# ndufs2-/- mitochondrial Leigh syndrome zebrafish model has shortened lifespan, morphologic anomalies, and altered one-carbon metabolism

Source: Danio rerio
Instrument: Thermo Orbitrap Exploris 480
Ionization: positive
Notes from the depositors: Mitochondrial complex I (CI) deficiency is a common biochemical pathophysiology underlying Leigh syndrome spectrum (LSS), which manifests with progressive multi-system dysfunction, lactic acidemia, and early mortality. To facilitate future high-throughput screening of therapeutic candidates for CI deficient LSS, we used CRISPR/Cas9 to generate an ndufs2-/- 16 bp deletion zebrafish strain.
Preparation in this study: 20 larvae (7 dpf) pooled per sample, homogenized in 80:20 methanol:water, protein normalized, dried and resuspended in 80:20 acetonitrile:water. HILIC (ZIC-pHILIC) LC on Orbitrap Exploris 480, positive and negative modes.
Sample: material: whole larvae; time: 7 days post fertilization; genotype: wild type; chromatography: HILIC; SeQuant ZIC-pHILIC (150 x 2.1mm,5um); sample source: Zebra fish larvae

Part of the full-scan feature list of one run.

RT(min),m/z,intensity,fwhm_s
6.48,194.118,6.6e5,30
6.48,154.098,4.2e5,20
6.48,592.313,2.9e5,9
6.48,239.149,2.0e5,13
6.48,213.124,2.0e5,23
6.48,1099.551,1.9e5,17
6.48,388.136,1.9e5,16
6.48,915.415,1.9e5,10
6.48,198.293,1.9e5,16
6.48,389.252,1.7e5,13
6.48,238.075,1.4e5,20
6.48,268.133,1.3e5,11
6.48,764.395,1.2e5,13
6.48,806.571,1.1e5,7
6.48,1075.013,1.0e5,14
6.50,198.071,4.9e5,24
6.50,462.117,3.2e5,22
6.50,239.045,2.4e5,19
6.50,195.123,2.3e5,4
6.50,296.118,2.0e5,14
6.50,898.781,1.9e5,9
6.50,550.828,1.5e5,20
6.50,809.435,1.3e5,13
6.50,84.081,1.2e5,33
6.50,137.046,1.1e5,29
6.53,130.159,9.5e5,9
6.53,359.241,3.1e5,19
6.53,469.114,1.6e5,13
6.53,228.233,1.5e5,19
6.53,330.203,8.8e4,14
6.53,99.055,8.1e4,49
6.55,288.204,8.1e5,11
6.55,150.066,5.7e5,24
6.55,144.102,5.4e5,10
6.55,250.052,5.2e5,30
6.55,361.245,3.8e5,16
6.55,164.092,3.0e5,20
6.55,505.281,1.7e5,19
6.55,906.437,1.7e5,11
6.55,861.929,1.6e5,11
6.55,633.844,1.4e5,9
6.55,686.310,1.3e5,13
6.55,151.097,1.3e5,59
6.55,214.091,1.2e5,12
6.55,157.097,1.2e5,17
6.55,144.139,1.1e5,10
6.57,234.078,3.6e5,27
6.57,783.879,2.6e5,20
6.57,359.230,2.2e5,14
6.57,97.040,1.5e5,47
6.57,186.113,1.4e5,14
6.57,188.129,1.1e5,6
6.57,1075.514,9.1e4,11
6.57,316.176,9.1e4,11
6.57,286.034,8.4e4,9
6.60,175.153,1.1e6,6
6.60,171.113,5.5e5,17
6.60,331.235,3.6e5,21
6.60,713.871,3.2e5,21
6.60,614.333,2.6e5,13
6.60,217.155,1.9e5,6
6.60,210.134,1.4e5,13
6.60,981.499,1.2e5,17
6.60,318.035,1.1e5,11
6.60,772.275,9.3e4,40
6.62,201.160,4.2e5,6
6.62,185.129,3.6e5,10
6.62,115.123,3.5e5,7
6.62,295.123,3.3e5,7
6.62,184.145,2.9e5,7
6.62,265.178,2.3e5,6
6.62,158.129,2.0e5,9
6.62,685.809,1.7e5,7
6.62,705.387,1.2e5,13
6.62,765.383,1.1e5,11
6.62,182.068,1.1e5,7
6.62,180.102,8.5e4,9
6.62,133.106,8.3e4,6
6.65,140.002,1.1e6,23
6.65,179.118,2.4e5,6
6.65,152.107,1.9e5,6
6.65,184.065,1.7e5,10
6.65,98.097,1.6e5,7
6.65,100.076,1.4e5,23
6.65,207.124,1.4e5,17
6.65,643.331,1.3e5,9
6.65,187.108,1.1e5,9
6.65,628.384,1.1e5,14
6.65,129.102,9.4e4,16
6.65,125.108,9.1e4,13
6.65,315.984,9.0e4,9
6.67,158.154,3.5e5,10
6.67,100.112,2.2e5,9
6.67,180.979,1.5e5,19
6.67,111.092,1.5e5,17
6.67,465.199,1.3e5,7
6.67,204.087,9.9e4,24
6.67,402.272,7.9e4,17
6.69,178.119,1.6e6,10
6.69,260.197,9.7e5,14
6.69,162.149,8.9e5,6
6.69,124.025,3.1e5,20
6.69,593.330,2.3e5,11
6.69,160.902,1.8e5,23
6.69,206.078,1.2e5,19
6.69,206.028,1.2e5,20
6.69,203.070,1.1e5,19
6.69,596.821,9.5e4,21
6.69,222.055,8.7e4,19
6.72,189.087,2.6e5,13
6.72,162.105,2.4e5,7
6.72,190.147,1.7e5,7
6.72,199.002,1.7e5,23
6.72,418.267,1.6e5,20
6.72,824.368,1.6e5,16
6.72,211.069,1.6e5,7
6.72,222.005,1.4e5,19
6.72,148.134,1.3e5,6
6.72,785.738,1.2e5,14
6.72,643.832,1.0e5,13
6.72,157.134,1.0e5,7
6.72,374.208,7.5e4,9
6.74,142.035,5.8e5,21
6.74,104.992,5.2e5,19
6.74,158.013,4.9e5,20
6.74,247.005,2.7e5,16
6.74,230.187,1.3e5,10
6.74,212.126,1.1e5,9
6.74,200.023,1.0e5,10
6.74,344.982,1.0e5,13
6.74,751.868,9.8e4,13
6.74,144.066,8.8e4,43
6.74,113.071,7.7e4,23
6.77,165.055,1.4e6,4
6.77,163.110,9.8e5,10
6.77,201.072,6.4e5,19
6.77,323.218,6.3e5,7
6.77,103.039,2.6e5,10
6.77,233.150,2.2e5,7
6.77,261.145,1.9e5,10
6.77,244.104,1.7e5,7
6.77,224.089,1.5e5,33
6.77,184.057,1.4e5,9
6.77,262.978,1.3e5,20
6.77,94.045,1.3e5,18
6.77,159.113,1.2e5,49
6.77,687.320,1.1e5,26
6.77,186.996,9.8e4,9
6.77,120.966,8.3e4,17
6.77,758.224,7.8e4,27
6.79,200.069,8.2e5,9
6.79,166.052,4.8e5,24
6.79,307.223,3.3e5,9
6.79,144.928,2.4e5,26
6.79,375.236,2.1e5,19
6.79,435.240,1.9e5,10
6.79,102.092,1.9e5,11
6.79,321.239,1.8e5,6
6.79,189.124,1.8e5,9
6.79,239.103,1.6e5,7
6.79,675.368,1.5e5,9
6.79,559.346,1.4e5,13
6.79,824.034,1.3e5,10
6.79,685.204,1.3e5,30
6.79,257.125,1.3e5,11
6.79,992.151,1.0e5,13
6.79,824.703,9.8e4,17
6.81,184.095,1.5e6,11
6.81,199.039,5.0e5,21
6.81,132.102,4.9e5,11
6.81,673.818,2.0e5,11
6.81,242.020,1.7e5,11
6.81,191.103,1.6e5,7
6.81,295.129,1.5e5,9
6.81,751.903,1.4e5,13
6.81,770.402,1.1e5,9
6.81,860.448,8.9e4,6
6.81,197.001,7.8e4,24
6.81,140.038,7.4e4,7
6.81,300.202,7.4e4,19
6.84,178.134,5.9e5,17
6.84,136.076,5.5e5,10
6.84,226.046,3.8e5,10
6.84,168.100,2.4e5,9
6.84,144.102,2.2e5,11
6.84,869.475,2.0e5,11
6.84,614.862,1.5e5,10
6.84,286.054,1.4e5,10
6.84,119.049,1.4e5,10
6.84,713.903,1.4e5,10
6.84,128.954,1.3e5,27
6.84,101.060,1.2e5,20
6.84,822.060,1.2e5,17
6.84,660.321,1.0e5,9
6.84,91.054,9.9e4,7
6.84,543.794,9.7e4,6
6.84,262.982,9.2e4,17
6.84,305.099,8.8e4,7
6.84,264.072,8.2e4,11
6.84,80.948,7.9e4,21
6.86,87.044,1.2e6,11
6.86,123.044,2.3e5,10
6.86,184.108,2.0e5,9
6.86,435.241,2.0e5,9
6.86,753.381,1.8e5,9
6.86,896.453,1.7e5,16
6.86,139.051,1.3e5,11
6.86,795.905,9.3e4,9
6.86,776.892,7.5e4,10
6.88,341.158,2.2e5,6
6.88,206.103,2.1e5,7
6.88,294.182,1.5e5,13
6.88,769.902,1.2e5,10
6.88,472.219,1.0e5,7
6.88,991.259,9.1e4,19
6.88,510.773,9.0e4,17
6.88,280.097,8.7e4,19
6.88,862.933,8.6e4,17
6.91,288.204,4.5e5,14
6.91,861.930,1.8e5,13
6.91,146.123,1.1e5,9
6.91,789.412,1.0e5,11
6.91,791.073,9.5e4,16
6.91,201.053,8.5e4,9
6.91,739.872,7.7e4,16
6.93,190.119,7.7e5,11
6.93,157.061,5.2e5,9
6.93,177.087,2.9e5,7
6.93,770.904,2.8e5,16
6.93,173.092,2.5e5,10
6.93,672.334,2.2e5,14
6.93,895.952,1.6e5,19
6.93,333.203,1.6e5,7
6.93,369.214,1.5e5,10
6.93,435.210,8.1e4,6
6.93,621.304,7.8e4,10
6.93,378.134,7.3e4,7
6.95,227.114,1.6e5,9
6.95,276.014,1.1e5,9
6.95,248.125,1.1e5,7
6.95,244.059,7.8e4,7
6.98,238.058,3.1e5,10
6.98,164.093,2.6e5,20
6.98,362.107,2.3e5,9
6.98,180.069,1.9e5,9
6.98,691.850,1.7e5,19
6.98,308.098,1.5e5,9
6.98,224.042,1.1e5,9
6.98,260.040,1.0e5,9
6.98,238.063,1.0e5,9
6.98,384.089,9.0e4,7
6.98,400.063,8.5e4,7
7.00,176.140,7.0e5,41
7.00,290.088,4.5e5,10
7.00,488.729,4.0e5,13
7.00,347.230,3.8e5,26
7.00,214.065,3.6e5,14
7.00,578.803,3.2e5,14
7.00,127.050,3.1e5,7
7.00,768.427,2.3e5,13
7.00,340.125,1.4e5,7
7.00,976.451,1.4e5,14
7.00,246.109,9.3e4,13
7.00,260.045,7.8e4,7
7.03,374.241,2.3e5,31
7.03,147.077,2.0e5,9
7.03,816.412,2.0e5,11
7.03,207.098,1.8e5,9
7.03,334.094,1.8e5,9
7.03,294.101,1.6e5,6
7.03,486.796,1.6e5,23
7.03,178.108,1.4e5,14
7.03,194.103,1.3e5,7
7.03,416.262,1.2e5,43
7.03,203.103,7.7e4,16
7.03,515.302,7.7e4,9
7.03,679.863,7.5e4,11
7.05,367.095,5.4e5,26
7.05,312.112,2.2e5,10
7.05,867.482,1.4e5,26
7.05,261.201,1.3e5,16
7.05,417.247,1.2e5,10
7.05,330.130,9.5e4,7
7.05,527.781,8.7e4,10
7.05,718.387,8.6e4,19
7.05,230.141,8.5e4,16
7.07,547.287,1.1e6,16
7.07,274.188,8.4e5,13
7.07,175.108,7.2e5,9
7.07,148.097,2.9e5,10
7.07,737.865,2.9e5,16
7.07,218.114,1.6e5,14
7.07,1155.068,1.4e5,24
7.07,389.204,1.3e5,11
7.07,581.294,1.3e5,11
7.07,1109.237,1.3e5,21
7.07,775.900,1.2e5,16
7.07,1109.571,1.1e5,21
7.07,197.090,1.1e5,7
7.07,243.134,1.0e5,7
7.07,166.055,9.8e4,16
7.07,348.233,8.4e4,16
7.07,1051.554,8.2e4,9
7.10,357.214,7.2e5,14
7.10,288.167,6.0e5,11
7.10,277.142,2.5e5,7
7.10,261.145,2.4e5,13
7.10,666.013,2.1e5,17
7.10,311.122,1.9e5,10
7.10,243.109,1.7e5,9
7.10,494.780,1.7e5,11
7.10,389.240,1.3e5,10
7.10,234.109,1.2e5,14
7.10,488.284,1.2e5,13
7.10,284.136,1.0e5,11
7.10,303.203,9.4e4,13
7.10,545.305,9.3e4,10
7.10,487.299,9.2e4,23
7.10,396.019,8.7e4,9
7.10,905.413,8.3e4,13
7.10,931.465,7.8e4,23
7.12,213.124,2.2e5,11
7.12,277.068,2.1e5,11
7.12,867.148,1.6e5,14
7.12,694.859,1.6e5,17
7.12,531.289,1.5e5,10
7.12,113.035,1.4e5,11
7.12,758.416,1.2e5,17
7.12,388.136,1.1e5,7
7.12,822.729,1.1e5,30
7.12,667.355,1.0e5,14
7.12,890.404,9.4e4,10
7.12,719.719,9.0e4,9
7.12,406.133,8.4e4,10
7.12,1118.578,8.3e4,19
7.12,187.108,7.9e4,19
7.15,176.128,1.4e6,11
7.15,665.010,6.6e5,16
7.15,345.225,4.1e5,17
7.15,634.342,3.2e5,11
7.15,343.137,3.1e5,7
7.15,237.075,2.9e5,10
7.15,1154.567,2.1e5,27
7.15,424.732,2.0e5,10
7.15,567.108,2.0e5,11
7.15,822.394,1.9e5,36
7.15,177.087,1.7e5,10
7.15,459.294,1.5e5,19
7.15,279.102,1.5e5,7
7.15,375.225,1.4e5,14
7.15,808.862,1.2e5,10
7.15,693.374,1.2e5,21
7.15,529.140,1.2e5,6
7.15,218.068,1.1e5,10
7.15,761.590,1.1e5,26
7.15,186.124,1.0e5,33
7.15,768.879,1.0e5,13
7.15,336.080,1.0e5,10
7.15,380.045,1.0e5,11
7.15,589.090,1.0e5,9
7.15,274.116,1.0e5,10
7.15,573.116,9.8e4,10
7.15,462.288,9.7e4,20
7.15,628.257,9.0e4,7
7.15,327.096,8.9e4,9
7.15,760.421,8.6e4,10
7.15,495.257,7.5e4,11
7.17,298.053,1.2e6,13
7.17,258.111,9.1e5,10
7.17,192.052,5.6e5,11
7.17,269.117,5.5e5,10
7.17,529.152,5.2e5,9
7.17,255.086,4.5e5,10
7.17,551.134,3.9e5,10
7.17,388.256,3.2e5,16
7.17,208.083,3.1e5,10
7.17,494.278,2.6e5,17
7.17,610.304,2.5e5,13
7.17,263.161,2.2e5,7
7.17,281.125,2.1e5,9
7.17,306.160,1.9e5,13
7.17,254.085,1.9e5,6
7.17,195.123,1.8e5,11
7.17,689.359,1.7e5,10
7.17,293.042,1.5e5,11
7.17,254.084,1.5e5,10
7.17,480.267,1.4e5,14
7.17,331.210,1.4e5,17
7.17,338.183,1.1e5,6
7.17,151.076,1.1e5,20
7.17,930.796,9.6e4,29
7.17,174.092,9.4e4,26
7.17,487.159,9.1e4,9
7.17,230.248,8.0e4,21
7.17,877.443,7.8e4,9
7.17,547.309,7.5e4,13
7.19,343.235,1.1e6,10
7.19,786.166,9.7e5,11
7.19,314.027,9.1e5,14
7.19,997.012,6.9e5,20
